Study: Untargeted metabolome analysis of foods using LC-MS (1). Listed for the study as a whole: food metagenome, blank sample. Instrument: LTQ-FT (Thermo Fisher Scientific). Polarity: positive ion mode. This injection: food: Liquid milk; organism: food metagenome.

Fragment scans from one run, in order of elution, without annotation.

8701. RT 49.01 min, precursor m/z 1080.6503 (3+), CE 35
1446.6248 112, 1787.9319 106, 1797.6422 140, 1832.3519 262, 1837.0062 400, 1840.0609 139, 1874.6415 234, 1875.9232 139, 1881.9801 325, 1883.2683 307, 1887.2426 146, 1889.5460 212, 1900.3201 197, 1906.3060 136, 1916.7540 493, 1922.3235 214, 1924.1853 139, 1924.9177 346, 1930.6711 248, 1941.0365 144, 1946.0472 775, 1947.8507 999, 1948.5862 119, 1958.3236 198, 1967.2118 301, 1969.0510 894, 1970.4192 188, 1978.1394 296, 1979.3606 217, 1985.4010 271, 1986.4480 201, 1990.2438 668, 1991.0519 114, 1994.2478 311, 1995.9674 349, 1997.7208 247

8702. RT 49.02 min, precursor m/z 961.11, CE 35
367.1012 118, 547.0394 345, 557.3386 118, 602.0110 145, 651.7352 133, 661.0113 216, 673.5190 109, 697.3159 120, 721.2912 450, 739.5868 151, 766.3414 310, 767.6069 113, 812.1620 395, 819.2720 266, 822.6461 220, 825.0541 134, 840.9718 273, 848.9808 150, 869.7247 187, 876.3434 110, 887.5984 476, 894.3543 171, 906.5478 121, 908.3231 999, 916.8851 261, 924.5444 328, 925.6113 147, 929.4184 725, 932.3841 370, 940.6479 307, 941.3618 721, 942.7871 786, 943.6487 401, 947.2867 659, 948.3445 160, 951.2042 216

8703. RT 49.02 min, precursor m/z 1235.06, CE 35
485.9981 210, 638.1138 999, 668.5906 176, 766.1820 103, 833.3406 90, 856.6177 70, 864.4478 89, 873.7872 102, 945.7274 237, 947.1083 103, 987.6379 354, 1008.9877 123, 1011.6974 188, 1071.7939 168, 1099.7537 201, 1101.9448 76, 1121.8441 110, 1137.7297 464, 1191.7134 96, 1206.3584 142, 1207.0212 609, 1216.4235 253

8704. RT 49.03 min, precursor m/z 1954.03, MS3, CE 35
1726.9426 44, 1737.6150 73, 1769.8110 43, 1838.3411 75, 1850.3162 311, 1874.3027 92, 1881.1384 44, 1887.8306 143, 1888.8467 188, 1892.3562 47, 1908.5803 67, 1913.0874 64, 1918.7429 85, 1921.4294 74, 1922.0505 999, 1922.9294 120, 1925.9373 138, 1939.6262 139, 1944.1526 44, 1946.1162 224, 1947.4929 613

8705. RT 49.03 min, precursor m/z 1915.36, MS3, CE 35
1642.4360 46, 1704.7993 158, 1719.5593 48, 1745.2927 70, 1753.4512 40, 1770.9563 67, 1786.8357 240, 1790.0330 84, 1808.9717 406, 1809.6130 40, 1810.5142 49, 1813.5122 216, 1819.1990 55, 1824.4734 96, 1827.0432 66, 1835.5842 58, 1847.7615 146, 1851.1079 340, 1852.3223 62, 1857.9148 43, 1866.8115 259, 1875.8796 220, 1877.7283 108, 1883.7170 184, 1890.0630 194, 1895.9377 92, 1898.7439 280, 1903.6406 999, 1905.1589 77, 1906.6533 40, 1908.8640 429, 1911.7070 313, 1913.5339 211

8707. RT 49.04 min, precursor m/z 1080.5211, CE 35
691.8250 199, 736.4310 528, 741.4872 202, 790.5715 999, 798.4114 164, 863.4670 212, 886.6832 263, 892.4679 288, 929.3832 160, 998.1694 149, 1006.7760 250, 1009.5800 593, 1018.8405 303, 1041.8444 312, 1052.4967 941, 1057.7002 631, 1062.6755 303

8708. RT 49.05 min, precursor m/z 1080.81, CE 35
327.0217 259, 558.1880 118, 596.9319 55, 618.3961 72, 626.5699 287, 742.4267 309, 820.3733 173, 830.6420 140, 835.3876 168, 838.7599 322, 850.2454 776, 870.3817 49, 871.4092 484, 894.5983 111, 896.7969 286, 930.7145 190, 937.4734 150, 938.7646 78, 945.9473 513, 963.6676 89, 967.5577 309, 984.3759 88, 996.5480 320, 1006.0839 424, 1022.5951 226, 1030.4697 150, 1035.6868 294, 1043.8182 999, 1052.6359 229, 1063.3975 280, 1064.5667 914, 1071.6260 636

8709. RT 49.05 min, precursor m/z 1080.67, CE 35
497.6015 99, 510.2342 117, 600.3611 375, 676.3506 202, 728.4692 427, 802.6499 265, 834.8632 381, 862.7733 248, 870.6847 67, 876.8105 127, 900.6859 82, 901.6030 83, 932.2975 330, 970.3735 183, 999.9310 704, 1011.0463 999, 1035.3586 162, 1036.3857 51, 1044.8069 353, 1047.0975 625, 1049.1514 109, 1056.0923 406, 1063.7887 210, 1066.4268 222

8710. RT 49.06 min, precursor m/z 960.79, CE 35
361.0797 252, 422.1038 250, 452.4898 350, 536.3148 73, 580.5177 80, 602.1541 200, 609.3614 86, 696.1862 319, 697.4495 73, 710.2887 186, 719.6412 142, 746.4079 178, 808.8241 201, 814.2558 54, 834.4025 218, 835.9281 92, 891.5496 60, 907.0803 61, 916.4217 196, 933.0453 999, 936.3818 350, 942.1573 278, 942.7575 86, 943.4426 275, 946.2047 130

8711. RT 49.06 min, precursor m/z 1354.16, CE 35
534.1797 88, 590.4385 110, 624.6451 211, 729.2335 348, 834.8961 194, 931.4017 207, 994.5245 152, 997.1880 152, 1004.5107 318, 1044.7738 229, 1053.2312 267, 1100.2781 122, 1103.8656 139, 1105.5425 536, 1106.4670 386, 1146.8452 239, 1167.9910 187, 1218.6963 217, 1228.2987 143, 1242.8949 597, 1247.4312 187, 1258.5277 681, 1259.5325 999, 1262.6324 203, 1265.1472 155, 1271.2518 218, 1273.9700 812, 1275.8926 478, 1280.6335 736, 1313.8297 205, 1317.3759 163, 1319.4637 211, 1321.9755 169, 1325.6326 263, 1330.5422 319, 1335.4587 139

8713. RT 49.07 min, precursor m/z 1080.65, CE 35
353.0849 173, 473.6643 94, 719.8651 185, 782.5510 217, 803.3124 370, 861.6499 431, 863.5734 137, 889.4423 179, 928.1401 354, 969.5419 99, 1010.1014 302, 1011.6388 119, 1022.9965 402, 1037.1127 221, 1064.1656 999, 1067.3267 258

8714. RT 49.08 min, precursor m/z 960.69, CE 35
499.9315 128, 505.5776 303, 524.3876 313, 571.3436 436, 619.5206 590, 629.3965 999, 635.4686 171, 662.4772 953, 691.4189 315, 693.6066 205, 715.4035 354, 734.5421 455, 743.7628 139, 750.1483 450, 760.5942 270, 763.3444 270, 785.1011 434, 814.5163 514, 825.0371 610, 831.8026 776, 866.4901 778, 913.0839 509, 915.6219 499, 916.2536 194, 929.2877 632, 933.7617 171, 936.7672 270, 938.6545 370, 942.4902 603, 943.7041 334

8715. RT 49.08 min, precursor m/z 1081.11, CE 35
362.2803 150, 395.3253 70, 512.6205 98, 592.5981 82, 693.6644 89, 716.4792 54, 723.3569 138, 733.5564 58, 742.2418 78, 746.3181 88, 786.4992 243, 810.5348 86, 813.3542 46, 827.4352 130, 842.3191 110, 870.5585 55, 873.8914 47, 878.6688 182, 918.5378 82, 952.6882 206, 954.4587 381, 963.0109 138, 967.3987 78, 987.8628 633, 1001.1837 449, 1021.6542 368, 1027.7275 238, 1032.4578 86, 1037.3818 99, 1042.9769 329, 1053.3009 999, 1054.0028 290, 1062.7939 86, 1063.4797 86, 1064.4330 186

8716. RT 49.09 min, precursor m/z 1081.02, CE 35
300.8804 232, 658.4618 273, 696.1925 208, 748.6005 943, 775.5878 253, 837.0066 269, 846.0629 253, 898.5988 374, 947.8098 135, 951.4789 405, 952.6086 275, 1001.3966 999, 1021.6414 217, 1036.1696 795, 1037.6237 406, 1043.1267 377, 1043.8563 135, 1053.0684 939, 1054.6163 210, 1062.4072 187

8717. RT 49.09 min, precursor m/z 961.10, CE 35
335.9301 289, 473.2695 325, 488.5676 344, 491.5159 152, 507.6979 446, 565.2814 372, 569.3175 163, 592.3004 528, 608.9611 484, 623.7535 226, 646.4430 330, 662.4863 476, 699.4926 185, 715.0527 190, 717.8644 162, 723.2133 768, 762.5493 278, 764.9549 288, 791.5487 215, 806.7753 121, 822.5999 709, 830.6743 142, 863.6452 977, 889.0187 562, 901.0365 455, 902.9719 277, 912.4374 330, 915.9207 999, 933.7325 372, 942.3970 111, 951.7208 215

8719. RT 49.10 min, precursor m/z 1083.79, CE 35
415.0617 364, 577.8026 237, 604.9429 152, 642.1117 82, 718.0508 329, 854.2351 999, 871.6805 146, 1029.3424 472, 1038.6604 163, 1040.5092 146

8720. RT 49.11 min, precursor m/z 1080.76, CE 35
518.9490 81, 624.1097 70, 626.4322 124, 650.1606 88, 699.2996 141, 747.3602 167, 854.3696 112, 902.1224 190, 906.6603 284, 932.5948 64, 980.3717 111, 983.7144 185, 1016.1282 154, 1018.4457 420, 1022.4965 687, 1033.2177 220, 1035.9199 88, 1044.5966 274, 1052.9077 254, 1062.0354 999, 1063.5265 347, 1064.6859 142, 1068.7373 149

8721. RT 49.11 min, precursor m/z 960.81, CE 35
427.3489 75, 445.3655 127, 463.2656 286, 539.1957 163, 551.5646 180, 595.3150 133, 618.5714 662, 627.3965 605, 635.4161 346, 668.0435 380, 689.8813 422, 698.2346 353, 716.6349 577, 743.0048 233, 750.6483 524, 768.5219 399, 847.7912 101, 858.1043 180, 873.5495 937, 897.9058 128, 900.9859 999, 901.7108 354, 917.0736 459, 927.9788 418, 932.7847 381, 942.5671 940, 950.5145 330, 951.2788 513

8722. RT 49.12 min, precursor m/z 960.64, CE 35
673.1363 128, 676.6005 170, 705.5366 304, 785.8267 44, 816.1504 319, 825.4514 170, 826.1454 153, 830.9670 329, 847.6241 191, 866.4018 433, 877.5235 409, 885.2931 44, 902.9216 79, 915.7051 140, 916.4868 116, 927.0001 95, 931.0898 692, 932.9153 305, 936.7690 431, 937.8303 213, 948.0600 999, 949.0542 413

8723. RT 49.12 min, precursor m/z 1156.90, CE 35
643.3940 155, 863.2383 119, 877.4821 119, 1011.7083 129, 1019.8096 59, 1029.7817 225, 1039.5448 49, 1042.7067 40, 1057.6940 102, 1064.2782 155, 1088.6897 267, 1108.2156 999, 1119.8181 67, 1129.5613 52, 1132.3840 122, 1133.9937 81, 1134.7698 119, 1138.5103 72, 1139.7041 110

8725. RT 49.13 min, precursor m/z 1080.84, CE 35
370.9220 831, 537.9339 250, 882.6698 812, 953.5557 249, 995.5913 211, 1014.5210 687, 1022.6846 768, 1062.5543 999

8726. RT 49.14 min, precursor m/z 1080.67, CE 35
861.9073 277, 863.4321 248, 876.0847 155, 949.0707 255, 980.4723 347, 1043.2458 999, 1044.5211 372, 1047.8918 300, 1052.6753 106

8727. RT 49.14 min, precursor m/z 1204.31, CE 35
410.3107 80, 515.1320 59, 534.5841 385, 558.5782 87, 623.3950 155, 640.4264 206, 693.3265 163, 702.3237 94, 703.6361 237, 720.7991 299, 734.7426 142, 745.4697 142, 763.1735 80, 765.4645 230, 780.9206 114, 794.6852 272, 837.4061 176, 838.2924 340, 864.2188 250, 876.4596 100, 877.8575 169, 894.6174 169, 910.5437 231, 959.7791 361, 993.6172 633, 1028.4580 177, 1048.5573 100, 1049.6031 149, 1066.4622 162, 1118.7141 237, 1130.0247 850, 1159.6152 107, 1162.0042 240, 1175.8413 442, 1176.9431 999, 1186.7860 964

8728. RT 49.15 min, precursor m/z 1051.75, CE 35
467.2549 110, 529.3989 220, 591.9637 142, 684.5854 250, 785.6931 353, 839.4041 199, 862.6294 519, 867.4004 154, 914.4446 499, 968.8406 150, 998.9580 375, 1015.3353 94, 1031.7216 892, 1033.6185 438, 1034.5366 999

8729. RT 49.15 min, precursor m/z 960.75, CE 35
348.2848 312, 384.3978 232, 444.4998 180, 452.3821 222, 456.4958 94, 475.9720 349, 570.7828 88, 585.6602 224, 612.5234 105, 657.2875 685, 691.8253 78, 700.1309 333, 709.7303 197, 715.4573 247, 716.7348 158, 720.8923 116, 725.1496 173, 726.1099 222, 805.8345 999, 810.2667 136, 838.3060 624, 875.7166 163, 895.1425 379, 908.0880 318, 909.4841 111, 910.6938 190, 911.9260 213, 922.0593 367, 928.8703 157, 932.6136 282, 933.4766 519, 936.6932 98, 942.2502 197, 951.1331 386

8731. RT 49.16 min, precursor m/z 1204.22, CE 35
401.1368 69, 563.2829 130, 624.5835 357, 678.1951 402, 679.3569 73, 691.5724 78, 721.5747 69, 764.6077 102, 790.5932 69, 856.3438 163, 878.7036 168, 896.0961 102, 918.8195 78, 950.8121 307, 976.8944 196, 1002.2924 299, 1003.7113 125, 1004.3959 74, 1006.8867 78, 1017.5057 92, 1061.7418 334, 1069.1785 227, 1116.8151 350, 1117.4945 84, 1119.0051 161, 1131.5294 405, 1156.8494 168, 1161.1713 170, 1173.1730 73, 1175.9772 251, 1185.6686 436, 1186.8716 999

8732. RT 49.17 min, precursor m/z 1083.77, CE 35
449.3860 177, 543.9888 282, 586.8743 292, 592.2533 227, 623.3618 415, 673.1374 642, 694.4098 170, 708.4208 95, 745.2307 136, 770.9177 145, 858.9685 423, 911.1874 128, 933.8243 206, 958.6346 374, 962.4323 169, 984.4552 112, 985.3323 398, 986.1982 292, 994.8699 494, 1036.4475 999, 1055.6471 163, 1065.9071 223, 1075.1133 400

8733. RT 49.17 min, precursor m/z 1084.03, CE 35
439.1219 241, 598.2398 118, 772.9402 216, 821.5924 50, 935.1816 208, 962.6853 92, 1019.5627 665, 1029.2607 71, 1040.0819 362, 1042.6685 158, 1058.2284 66, 1062.7142 257, 1064.6071 999, 1065.8033 107, 1070.2509 133

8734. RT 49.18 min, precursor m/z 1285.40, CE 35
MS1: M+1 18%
413.7035 731, 424.2559 319, 564.5677 407, 572.3035 444, 670.2013 208, 1151.5386 241, 1183.4407 326, 1184.3311 756, 1187.7283 303, 1242.0295 177, 1250.8501 325, 1264.9346 999, 1266.5823 235, 1267.9318 464

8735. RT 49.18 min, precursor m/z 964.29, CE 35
486.8168 167, 547.8387 277, 550.1150 332, 576.5917 268, 630.6350 302, 642.9885 151, 654.6487 169, 665.7768 217, 703.1669 186, 714.4440 231, 732.6432 458, 736.9114 228, 764.8650 144, 808.9279 207, 824.4233 463, 826.7518 717, 842.7756 333, 847.1266 227, 859.5568 544, 873.9941 336, 890.3417 635, 898.1157 174, 898.7416 157, 905.2314 748, 907.1918 188, 909.6333 720, 917.8274 249, 919.0784 690, 926.7551 191, 929.2652 894, 933.6730 819, 934.6259 246, 937.7715 246, 939.3670 376, 942.3200 273, 949.6019 999

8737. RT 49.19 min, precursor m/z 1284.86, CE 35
696.4182 105, 712.9139 68, 742.1798 97, 787.8062 49, 842.3039 96, 952.3766 91, 956.5027 92, 1016.5575 46, 1069.6667 78, 1082.3890 76, 1095.2277 70, 1097.1001 71, 1109.6316 84, 1152.1937 179, 1158.3059 131, 1199.6562 570, 1201.6149 66, 1203.0533 156, 1204.6141 62, 1219.6892 58, 1230.1346 73, 1230.9048 68, 1242.8751 57, 1250.4126 103, 1256.5659 999, 1257.4785 131, 1275.4375 53

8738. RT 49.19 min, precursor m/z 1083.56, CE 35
391.3677 215, 643.4382 132, 696.4730 804, 741.6622 880, 742.3807 173, 788.4901 134, 790.3908 676, 900.7634 999, 956.4248 402

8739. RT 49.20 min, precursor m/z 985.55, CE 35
373.2113 101, 486.9247 127, 570.1470 179, 574.3132 84, 584.7460 103, 624.5391 200, 690.2351 91, 731.3495 102, 740.5303 77, 742.4846 91, 771.8759 731, 787.8444 109, 788.5406 190, 797.0098 366, 800.6488 377, 838.4860 472, 862.5811 119, 865.4939 141, 868.1001 246, 869.6119 87, 885.4532 80, 895.8379 382, 899.5522 126, 923.2947 316, 930.5142 724, 935.9130 308, 937.5392 116, 941.4574 105, 956.5022 311, 957.5336 424, 958.5260 166, 959.3015 94, 964.7805 999, 966.8669 990, 968.8434 151, 982.8359 134

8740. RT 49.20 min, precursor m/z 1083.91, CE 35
504.5104 83, 570.9902 63, 605.2548 82, 723.4674 82, 752.8024 52, 825.5963 82, 861.6810 544, 873.1420 104, 953.0516 121, 954.6687 602, 955.6079 182, 968.6401 399, 976.0688 777, 996.7207 230, 999.6573 97, 1020.4629 176, 1024.0127 464, 1055.8965 999, 1056.7335 279, 1057.7068 498, 1065.8134 188, 1066.7554 313, 1068.9316 568

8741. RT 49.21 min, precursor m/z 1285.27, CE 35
363.1408 132, 587.4773 89, 719.1238 117, 722.9655 233, 742.3947 149, 766.0021 140, 944.0399 159, 953.3025 148, 954.5208 110, 990.1376 550, 1014.6094 338, 1020.7089 177, 1036.5658 391, 1077.7522 92, 1095.8967 115, 1099.7454 104, 1128.7799 205, 1146.4120 181, 1151.6406 334, 1153.2196 116, 1161.5125 194, 1174.8955 266, 1201.6696 319, 1207.5510 421, 1211.4739 266, 1214.1676 234, 1219.8350 122, 1226.3516 114, 1245.5510 490, 1251.7014 503, 1256.2241 616, 1257.2014 98, 1257.8225 149, 1259.2635 355, 1263.7112 999, 1265.3365 284

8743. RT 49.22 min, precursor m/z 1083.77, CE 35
421.3356 999, 570.0754 791, 723.5115 913, 1066.4778 609

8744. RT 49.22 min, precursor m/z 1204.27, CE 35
345.9337 303, 377.2316 162, 522.6376 165, 594.6738 172, 638.5752 130, 670.3062 160, 675.7003 153, 678.5963 303, 685.1423 162, 728.7546 125, 738.5270 128, 752.3448 159, 780.0684 135, 782.3018 118, 791.3515 186, 818.5200 183, 843.8665 183, 862.5950 191, 876.5839 483, 954.4813 156, 962.2509 154, 976.7634 161, 993.4491 352, 1050.1890 221, 1056.4167 218, 1063.5430 183, 1084.7494 114, 1086.2312 383, 1115.0786 274, 1118.5942 215, 1155.8992 151, 1166.1008 200, 1175.3721 632, 1176.5963 215, 1185.8596 420, 1186.9221 999

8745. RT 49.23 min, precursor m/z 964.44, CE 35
600.8787 258, 609.6301 200, 633.1944 263, 785.3423 510, 804.4685 485, 809.6604 217, 827.8741 295, 829.6435 371, 832.3054 439, 833.9891 308, 844.9692 453, 859.5559 284, 891.6921 229, 895.8760 400, 898.9394 479, 900.2908 346, 907.7159 278, 908.8425 316, 915.9960 286, 917.7812 506, 923.2809 595, 923.9343 519, 925.4505 551, 927.2580 291, 928.0185 301, 929.2982 443, 930.7296 591, 933.7039 999, 934.4965 308, 935.2908 427, 937.2413 357, 937.9604 234, 940.4931 446, 941.8358 288, 944.2465 497, 948.3852 358

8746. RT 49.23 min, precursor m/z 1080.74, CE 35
287.0803 297, 422.8136 98, 810.4603 156, 836.8168 164, 898.3387 123, 900.2629 309, 905.0532 93, 959.6566 472, 999.4380 142, 1004.4653 155, 1011.2048 999, 1024.1770 77, 1037.8042 184, 1047.6514 675, 1063.2874 629, 1073.1838 390

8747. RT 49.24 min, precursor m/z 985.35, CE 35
434.4297 95, 457.5100 171, 554.5099 95, 617.1083 99, 618.2872 195, 629.4033 225, 630.5212 73, 647.8264 78, 671.5975 126, 690.1453 265, 704.6929 89, 707.6379 256, 732.2198 206, 757.5520 142, 828.4061 84, 829.7838 397, 839.3618 158, 853.7891 270, 864.3602 89, 881.5610 460, 885.3296 186, 904.8575 999, 906.0302 121, 912.8079 361, 930.3104 180, 949.5806 68, 954.3597 149, 956.7799 577, 960.8320 180, 963.3342 169, 967.6542 290, 976.6174 78
